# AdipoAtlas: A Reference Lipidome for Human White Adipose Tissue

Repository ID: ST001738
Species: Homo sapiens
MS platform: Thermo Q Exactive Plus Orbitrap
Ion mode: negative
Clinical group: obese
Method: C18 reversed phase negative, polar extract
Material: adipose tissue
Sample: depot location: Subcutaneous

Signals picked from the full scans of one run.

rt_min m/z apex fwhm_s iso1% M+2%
27.69 262.851 2.1e5 15 - -
27.69 158.928 1.9e5 11 - -
27.69 200.919 1.8e5 11 16 -
27.69 350.871 1.8e5 30 - -
27.69 240.892 1.5e5 17 - -
27.69 249.978 1.4e5 20 - -
27.69 655.784 1.0e5 11 - -
27.69 174.960 1.0e5 11 - -
27.69 438.805 9.9e4 8 - -
27.69 460.835 9.6e4 10 - -
27.69 396.868 9.4e4 8 - -
27.69 549.793 8.8e4 8 - -
27.69 695.724 6.2e4 7 - -
27.69 109.939 5.9e4 25 - -
27.69 264.849 5.8e4 10 - -
27.69 352.847 5.7e4 8 - -
27.69 157.875 5.0e4 15 - -
27.69 593.753 4.9e4 9 - -
27.69 400.864 4.7e4 13 - -
27.69 566.766 4.5e4 8 - -
27.69 765.709 4.3e4 5 - -
27.69 568.763 4.2e4 6 - -
27.70 282.883 4.0e5 18 6 -
27.70 110.943 3.4e5 13 - -
27.70 525.826 2.0e5 16 - -
27.70 114.939 1.4e5 12 - -
27.70 436.808 1.1e5 7 - -
27.70 130.967 7.8e4 36 - -
27.70 565.766 7.5e4 9 - -
27.70 459.837 6.1e4 8 - -
27.70 374.837 5.1e4 10 - -
27.70 356.843 4.6e4 6 - -
27.70 661.741 4.1e4 8 43 -
27.70 680.749 3.9e4 8 - -
27.71 260.853 2.2e5 15 - -
27.71 112.940 2.0e5 10 - -
27.71 329.879 1.9e5 17 - -
27.71 527.824 9.0e4 15 - -
27.71 189.863 8.8e4 15 - -
27.71 352.869 7.0e4 32 - -
27.71 398.865 5.8e4 11 - -
27.71 157.931 4.1e4 11 - -
27.72 216.863 9.9e5 8 - -
27.72 176.869 3.6e5 15 - -
27.72 132.879 3.2e5 8 - -
27.72 288.840 1.1e5 24 - -
27.72 178.921 9.6e4 42 - -
27.72 191.861 8.0e4 17 - -
27.72 551.790 8.0e4 10 52 89
27.72 222.899 7.3e4 9 - -
27.72 354.844 6.4e4 8 - -
27.72 567.764 5.8e4 8 - -
27.72 463.795 5.7e4 14 - -
27.72 325.850 4.3e4 8 - -
27.73 218.861 9.1e5 16 - -
27.73 220.859 2.1e5 16 - -
27.73 284.882 1.8e5 19 - -
27.73 202.799 1.6e5 27 - -
27.73 223.824 1.3e5 26 - -
27.73 169.916 5.7e4 27 - -
27.73 531.783 5.6e4 15 - -
27.73 723.771 4.3e4 12 - -
27.74 153.933 2.1e5 7 - -
27.74 505.794 1.4e5 13 - -
27.74 202.918 1.3e5 13 - -
27.74 435.808 1.1e5 12 - -
27.74 155.931 1.0e5 29 - -
27.74 633.754 8.0e4 10 - -
27.74 454.809 7.6e4 14 - -
27.74 128.866 6.7e4 12 - -
27.74 635.752 6.5e4 12 - -
27.74 290.838 4.9e4 21 - -
27.74 324.852 4.8e4 10 - -
27.74 132.966 4.3e4 19 - -
27.74 323.853 4.2e4 12 - -
27.74 573.781 4.0e4 24 - -
27.74 327.881 4.3e5 17 - -
27.74 132.879 3.2e5 8 - -
27.74 395.868 2.8e5 26 - -
27.74 176.923 2.0e5 43 - -
27.74 503.796 1.5e5 18 - -
27.74 452.811 9.6e4 13 - -
27.74 144.878 5.2e4 15 - -
27.74 330.838 5.0e4 26 - -
27.74 326.849 4.9e4 8 - -
27.75 127.924 1.0e5 37 - -
27.75 437.806 9.1e4 12 - -
27.75 375.836 4.1e4 22 - -
27.76 178.978 1.2e6 12 - -
27.76 125.926 2.4e5 36 - -
27.76 225.822 1.2e5 24 - -
27.76 188.868 5.4e4 17 - -
27.76 190.866 4.5e4 19 - -
27.77 550.791 9.3e4 11 - -
27.78 197.923 2.0e5 25 - -
27.78 333.837 1.2e5 17 - -
27.78 548.793 9.2e4 16 - -
27.78 401.825 6.8e4 29 - -
27.78 160.897 6.6e4 33 - -
27.78 595.812 4.8e4 23 - -
27.78 146.876 4.4e4 18 - -
27.78 272.854 3.8e4 18 - -
27.79 571.783 4.2e4 23 - -
27.80 397.867 1.4e5 22 - -
27.80 159.889 1.1e5 33 - -
27.80 220.913 1.1e5 51 - -
27.80 199.921 8.6e4 29 - -
27.80 112.940 1.1e5 7 - -
27.80 163.882 4.7e4 42 - -
27.81 335.836 5.3e4 20 - -
27.81 227.820 3.9e4 25 - -
27.81 358.826 3.7e4 20 - -
27.83 356.827 5.6e4 33 - -
27.84 268.807 3.9e4 23 - -
27.84 403.823 3.8e4 24 - -
27.85 105.936 7.1e4 18 - -
27.86 159.887 2.6e5 62 - -
27.86 441.825 4.2e4 31 - -
27.87 373.838 5.3e4 19 - -
27.87 161.888 5.1e4 30 - -
27.87 266.809 4.4e4 19 - -
27.88 178.978 1.2e6 10 - -
27.88 107.934 4.3e4 18 - -
27.90 112.940 7.2e4 8 - -
27.91 257.785 5.7e4 27 - -
27.92 203.879 1.3e5 30 - -
27.92 465.854 5.7e4 47 - -
27.93 463.856 1.2e5 49 - -
27.93 469.812 4.7e4 36 - -
27.95 161.885 1.1e5 53 - -
27.96 278.880 4.0e4 38 - -
27.98 259.783 5.8e4 34 - -
27.98 265.911 4.7e4 49 - -
27.99 205.878 6.2e4 34 - -
28.00 226.869 6.7e4 40 - -
28.03 194.927 3.8e4 33 - -
28.04 110.934 1.0e6 19 - -
28.05 333.898 1.7e5 73 - -
28.06 161.884 6.1e4 57 - -
28.06 222.911 5.4e4 44 - -
28.07 100.905 6.8e5 3 - -
28.08 178.978 9.8e5 5 - -
28.11 271.867 4.6e4 35 - -
28.12 531.843 4.4e4 56 - -
28.16 294.857 4.2e4 43 - -
28.16 193.851 3.8e4 43 - -
28.18 336.655 5.4e4 56 - -
28.21 178.978 9.9e5 7 - -
28.21 339.854 5.6e4 36 - -
28.23 272.899 5.3e4 63 - -
28.27 108.935 1.2e6 2 - -
28.29 216.909 9.4e4 61 - -
28.31 288.900 6.5e4 74 - -
28.32 134.865 8.3e5 6 - -
28.33 112.986 1.1e6 4 - -
28.34 335.896 7.9e4 67 - -
28.34 202.798 5.3e4 2 - -
28.35 178.978 1.0e6 9 - -
28.35 100.905 5.4e5 5 - -
28.37 112.986 1.1e6 3 - -
28.38 401.885 7.6e4 70 - -
28.38 236.759 4.1e5 88 - -
28.38 100.904 4.0e5 18 - -
28.38 202.799 6.5e4 5 - -
28.39 530.455 4.6e4 25 - -
28.41 134.865 9.4e5 5 - -
28.41 100.905 5.3e5 16 - -
28.45 202.799 5.0e4 9 - -
28.49 134.865 1.2e6 5 - -
28.49 112.986 1.2e6 6 - -
28.50 356.888 3.9e4 67 - -
28.54 164.842 1.2e5 3 - -
28.55 112.986 1.2e6 7 - -
28.56 403.884 3.8e4 63 - -
28.63 164.842 9.9e4 9 - -
28.76 232.922 3.9e4 47 - -
28.81 164.842 6.5e4 5 - -
28.82 169.833 7.8e4 161 - -
29.22 167.837 9.4e4 130 - -
29.46 198.803 6.7e4 3 - -
29.52 198.803 6.7e4 4 - -
29.58 198.803 7.1e4 4 - -
29.68 198.803 5.9e4 7 - -
29.73 198.803 5.5e4 3 - -
29.79 198.803 6.2e4 3 - -
29.84 198.803 5.2e4 3 - -
29.88 198.803 5.5e4 3 - -
29.95 198.803 4.9e4 6 - -
30.02 198.803 5.3e4 5 - -
30.10 198.803 4.7e4 3 - -
30.16 198.803 4.2e4 5 - -
30.21 198.803 4.1e4 6 - -
30.31 198.803 4.3e4 4 - -
30.35 198.803 3.9e4 6 - -
30.44 198.803 4.6e4 4 - -
30.54 198.803 4.3e4 8 - -
30.68 198.803 4.2e4 8 - -
30.78 198.803 4.7e4 7 - -
30.95 198.803 4.2e4 12 - -
31.25 198.803 3.9e4 6 - -
33.49 134.865 1.1e6 27 - -
